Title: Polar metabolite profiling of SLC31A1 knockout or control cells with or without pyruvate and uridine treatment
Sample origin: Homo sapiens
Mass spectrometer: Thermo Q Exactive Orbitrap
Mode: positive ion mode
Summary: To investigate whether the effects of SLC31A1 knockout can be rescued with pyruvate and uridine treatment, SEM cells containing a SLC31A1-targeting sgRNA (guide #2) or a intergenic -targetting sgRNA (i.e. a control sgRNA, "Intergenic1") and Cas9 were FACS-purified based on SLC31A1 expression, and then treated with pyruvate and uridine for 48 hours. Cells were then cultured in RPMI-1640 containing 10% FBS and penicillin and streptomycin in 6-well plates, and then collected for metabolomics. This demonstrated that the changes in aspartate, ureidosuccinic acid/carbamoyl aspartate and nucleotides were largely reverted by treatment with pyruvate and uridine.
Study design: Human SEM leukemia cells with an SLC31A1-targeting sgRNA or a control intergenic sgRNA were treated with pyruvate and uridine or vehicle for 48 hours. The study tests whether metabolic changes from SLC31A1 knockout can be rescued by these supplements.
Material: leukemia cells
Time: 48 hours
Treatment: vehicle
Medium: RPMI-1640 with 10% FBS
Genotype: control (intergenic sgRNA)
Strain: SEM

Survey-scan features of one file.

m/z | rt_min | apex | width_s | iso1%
724.522 | 4.21 | 3.1e4 | 30 | -
438.376 | 4.21 | 3.1e4 | 52 | -
257.189 | 4.21 | 2.9e4 | 15 | -
205.090 | 4.21 | 2.8e4 | 16 | -
836.604 | 4.21 | 2.6e4 | 7 | -
218.138 | 4.24 | 8.0e4 | 21 | -
414.042 | 4.24 | 6.6e4 | 10 | -
128.034 | 4.24 | 6.1e4 | 21 | -
347.107 | 4.24 | 5.6e4 | 15 | -
287.087 | 4.24 | 3.5e4 | 55 | -
783.565 | 4.24 | 3.1e4 | 21 | -
167.034 | 4.24 | 2.6e4 | 12 | -
141.139 | 4.24 | 2.6e4 | 13 | -
173.092 | 4.26 | 3.4e5 | 21 | -
184.108 | 4.26 | 4.6e4 | 22 | -
164.067 | 4.26 | 3.4e4 | 69 | -
312.114 | 4.26 | 3.2e4 | 38 | -
747.604 | 4.26 | 3.0e4 | 30 | -
834.595 | 4.26 | 2.9e4 | 18 | -
258.061 | 4.26 | 2.7e4 | 25 | -
229.118 | 4.26 | 2.6e4 | 10 | -
718.568 | 4.26 | 2.6e4 | 15 | -
227.066 | 4.26 | 2.5e4 | 7 | -
115.050 | 4.29 | 4.2e4 | 21 | -
246.097 | 4.31 | 4.3e4 | 40 | -
115.087 | 4.31 | 4.0e4 | 13 | -
810.002 | 4.34 | 1.6e5 | 53 | -
207.124 | 4.34 | 4.6e4 | 24 | -
811.054 | 4.34 | 4.0e4 | 9 | -
809.582 | 4.34 | 3.9e4 | 41 | -
576.003 | 4.34 | 3.9e4 | 30 | -
171.185 | 4.34 | 3.1e4 | 15 | -
275.087 | 4.34 | 2.9e4 | 15 | -
156.102 | 4.34 | 2.6e4 | 19 | -
268.129 | 4.36 | 3.3e4 | 9 | -
228.087 | 4.36 | 3.3e4 | 19 | -
309.126 | 4.36 | 2.9e4 | 19 | -
380.963 | 4.38 | 6.5e4 | 71 | -
904.585 | 4.38 | 4.6e4 | 22 | -
256.082 | 4.38 | 4.0e4 | 27 | -
180.066 | 4.38 | 3.2e4 | 24 | -
492.985 | 4.38 | 2.9e4 | 28 | -
212.103 | 4.41 | 7.7e4 | 16 | -
168.123 | 4.41 | 3.4e4 | 47 | -
721.502 | 4.41 | 2.8e4 | 15 | -
114.055 | 4.43 | 3.2e4 | 37 | -
336.023 | 4.43 | 2.9e4 | 30 | -
125.090 | 4.43 | 2.7e4 | 15 | -
836.605 | 4.43 | 2.7e4 | 15 | -
187.180 | 4.46 | 1.8e5 | 19 | -
230.113 | 4.46 | 5.4e4 | 24 | -
229.154 | 4.46 | 3.8e4 | 37 | -
681.476 | 4.46 | 3.0e4 | 52 | -
158.117 | 4.51 | 1.3e5 | 24 | -
217.107 | 4.51 | 3.5e4 | 35 | -
136.039 | 4.51 | 3.4e4 | 33 | -
735.568 | 4.51 | 2.6e4 | 19 | -
706.532 | 4.53 | 3.6e4 | 37 | -
146.117 | 4.53 | 3.5e4 | 38 | -
124.087 | 4.58 | 1.8e5 | 37 | -
262.092 | 4.58 | 8.9e4 | 27 | -
187.108 | 4.58 | 7.6e4 | 22 | -
414.228 | 4.58 | 7.3e4 | 18 | -
192.138 | 4.58 | 3.0e4 | 38 | -
123.080 | 4.58 | 2.8e4 | 15 | -
233.113 | 4.58 | 2.7e4 | 43 | -
768.580 | 4.58 | 2.6e4 | 34 | -
414.221 | 4.61 | 5.4e4 | 46 | -
222.097 | 4.63 | 1.2e5 | 9 | -
315.174 | 4.63 | 3.9e4 | 55 | -
176.120 | 4.63 | 3.6e4 | 18 | -
154.097 | 4.63 | 2.8e4 | 10 | -
154.044 | 4.63 | 2.8e4 | 13 | -
544.033 | 4.66 | 1.7e5 | 71 | -
417.996 | 4.66 | 1.0e5 | 65 | -
157.170 | 4.66 | 3.6e4 | 25 | -
150.027 | 4.66 | 3.2e4 | 38 | -
414.034 | 4.68 | 2.3e5 | 35 | -
414.234 | 4.68 | 5.3e4 | 10 | -
103.054 | 4.68 | 5.1e4 | 22 | -
205.071 | 4.68 | 5.0e4 | 34 | -
166.093 | 4.68 | 3.8e4 | 13 | -
344.226 | 4.68 | 3.0e4 | 31 | -
940.000 | 4.68 | 2.6e4 | 15 | -
176.121 | 4.71 | 5.2e4 | 19 | -
270.103 | 4.71 | 4.2e4 | 83 | -
190.086 | 4.71 | 4.0e4 | 28 | -
131.049 | 4.71 | 3.9e4 | 18 | -
172.116 | 4.71 | 3.0e4 | 21 | -
111.081 | 4.73 | 9.6e4 | 21 | -
140.079 | 4.73 | 5.6e4 | 25 | -
199.116 | 4.73 | 5.5e4 | 19 | -
207.113 | 4.73 | 5.4e4 | 19 | -
178.118 | 4.73 | 3.7e4 | 19 | -
243.061 | 4.73 | 3.2e4 | 55 | -
91.054 | 4.73 | 3.0e4 | 46 | -
128.143 | 4.73 | 2.6e4 | 34 | -
414.042 | 4.75 | 1.2e5 | 34 | -
118.065 | 4.75 | 1.1e5 | 27 | -
217.140 | 4.75 | 1.0e5 | 24 | -
